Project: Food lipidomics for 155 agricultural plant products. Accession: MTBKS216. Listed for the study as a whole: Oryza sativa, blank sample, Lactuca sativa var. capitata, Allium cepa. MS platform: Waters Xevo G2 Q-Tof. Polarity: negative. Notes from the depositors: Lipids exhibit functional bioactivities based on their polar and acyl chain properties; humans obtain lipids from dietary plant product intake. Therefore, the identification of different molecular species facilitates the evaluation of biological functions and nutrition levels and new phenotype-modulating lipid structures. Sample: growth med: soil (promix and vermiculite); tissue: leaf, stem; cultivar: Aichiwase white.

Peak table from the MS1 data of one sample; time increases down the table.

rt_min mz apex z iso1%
2.48 106.041 2.4e2 - -
2.48 708.418 2.3e2 - -
2.50 844.430 4.3e2 - -
2.51 671.463 5.8e2 - -
2.52 136.053 2.2e2 - -
2.52 200.856 2.1e2 - -
2.54 322.713 3.1e2 - -
2.54 160.841 2.6e2 - -
2.54 637.395 3.6e2 - -
2.54 610.377 2.4e2 - -
2.54 722.459 5.8e2 - -
2.54 771.452 3.1e2 - -
2.54 320.715 2.3e2 - -
2.54 182.839 2.1e2 - -
2.55 873.537 3.2e2 - -
2.55 124.051 3.0e2 - -
2.55 691.426 2.9e2 - -
2.55 760.250 2.5e2 - -
2.55 762.246 4.5e2 - -
2.55 691.444 2.7e2 - -
2.56 755.445 5.2e2 1 75
2.56 702.402 2.4e2 - -
2.56 773.478 2.3e2 - -
2.56 142.881 2.8e2 - -
2.57 123.057 3.8e2 - -
2.57 669.455 3.1e2 - -
2.58 722.472 3.4e2 - -
2.58 144.881 3.6e2 - -
2.58 662.414 2.2e2 - -
2.58 714.357 2.0e2 - -
2.59 872.527 7.4e2 - -
2.59 746.470 5.4e2 - -
2.59 636.418 5.2e2 - -
2.60 740.423 5.6e2 - -
2.60 661.406 5.0e2 - -
2.60 199.805 5.0e2 - -
2.60 771.436 3.2e2 - -
2.60 882.457 3.2e2 - -
2.60 805.497 3.1e2 - -
2.60 672.478 2.0e2 - -
2.60 195.811 7.9e2 - -
2.61 851.502 7.0e2 - -
2.61 855.499 3.2e2 - -
2.62 695.463 7.6e2 - -
2.62 261.887 3.9e2 - -
2.62 257.814 3.2e2 - -
2.62 697.468 2.7e2 - -
2.62 866.495 5.5e2 - -
2.62 850.509 4.6e2 - -
2.62 734.462 2.9e2 - -
2.63 106.044 3.1e2 - -
2.63 852.530 4.5e2 - -
2.63 144.926 3.7e2 - -
2.63 162.839 3.7e2 - -
2.63 101.931 2.2e2 - -
2.63 841.481 7.9e2 - -
2.63 669.448 7.6e2 - -
2.63 221.841 6.2e2 - -
2.64 843.473 4.3e2 - -
2.64 109.037 7.1e2 - -
2.64 255.823 5.8e2 - -
2.64 693.457 2.7e2 - -
2.65 661.408 7.1e2 - -
2.65 379.159 2.4e2 - -
2.65 671.475 6.3e2 - -
2.66 793.469 2.7e2 - -
2.67 636.382 4.5e2 - -
2.67 691.423 2.9e2 - -
2.67 255.823 5.8e2 - -
2.67 124.047 4.4e2 - -
2.67 320.718 2.6e2 - -
2.68 995.567 6.7e2 - -
2.68 952.583 2.2e2 - -
2.68 1014.562 3.4e2 1 59
2.68 101.933 2.8e2 - -
2.69 109.040 8.4e2 - -
2.69 967.560 4.5e2 - -
2.69 106.042 3.8e2 - -
2.69 253.217 2.8e2 - -
2.69 755.436 2.3e2 - -
2.69 1003.555 2.0e2 - -
2.69 635.389 5.9e2 - -
2.69 257.817 4.8e2 - -
2.69 987.540 4.7e2 - -
2.70 661.420 2.1e2 - -
2.70 1014.574 3.0e2 - -
2.71 731.448 8.2e2 1 51
2.71 1049.531 3.3e2 - -
2.71 199.798 3.2e2 - -
2.71 949.558 3.1e2 - -
2.71 162.840 2.1e2 - -
2.71 137.009 6.1e2 - -
2.71 635.375 3.7e2 - -
2.71 263.892 3.6e2 - -
2.71 144.923 2.1e2 - -
2.71 998.575 6.5e2 - -
2.71 144.881 5.1e2 - -
2.71 839.472 4.9e2 - -
2.71 123.056 3.3e2 - -
2.71 968.574 3.3e2 - -
